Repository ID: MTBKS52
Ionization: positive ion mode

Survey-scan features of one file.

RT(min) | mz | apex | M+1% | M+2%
5.84 | 186.955 | 4.5e1 | - | -
5.84 | 110.021 | 1.4e1 | - | -
5.86 | 1429.266 | 6.6e0 | - | -
5.88 | 159.967 | 1.6e1 | - | -
5.88 | 158.000 | 1.5e1 | - | -
5.88 | 111.527 | 7.1e0 | - | -
5.88 | 1480.717 | 5.6e0 | - | -
5.89 | 169.982 | 1.8e1 | - | -
5.91 | 115.968 | 1.9e1 | - | -
5.93 | 1294.095 | 9.1e0 | - | -
5.93 | 1122.833 | 7.1e0 | - | -
5.94 | 128.958 | 3.9e1 | - | -
5.94 | 158.005 | 1.4e1 | - | -
5.94 | 121.027 | 8.1e0 | - | -
5.95 | 1285.390 | 1.6e1 | - | -
5.97 | 169.975 | 1.9e1 | - | -
5.97 | 689.149 | 1.1e1 | - | -
5.97 | 1281.429 | 9.1e0 | - | -
6.01 | 111.990 | 2.0e1 | - | -
6.01 | 114.971 | 9.6e0 | - | -
6.03 | 1048.357 | 1.8e1 | - | -
6.03 | 169.972 | 1.6e1 | - | -
6.04 | 102.095 | 1.0e1 | - | -
6.04 | 241.876 | 9.1e0 | - | -
6.05 | 699.136 | 3.4e1 | - | -
6.05 | 139.994 | 1.3e1 | - | -
6.05 | 145.924 | 8.6e0 | - | -
6.05 | 128.953 | 4.8e1 | - | -
6.05 | 141.962 | 4.0e1 | - | -
6.05 | 982.798 | 1.0e1 | - | -
6.06 | 331.064 | 6.1e0 | - | -
6.07 | 154.990 | 1.4e1 | - | -
6.08 | 776.142 | 1.6e1 | - | -
6.09 | 1123.079 | 1.1e1 | - | -
6.10 | 115.972 | 1.6e1 | - | -
6.10 | 114.974 | 9.8e0 | - | -
6.11 | 171.989 | 1.6e1 | - | -
6.11 | 100.509 | 1.1e1 | - | -
6.11 | 186.955 | 3.6e1 | - | -
6.11 | 143.957 | 1.0e1 | - | -
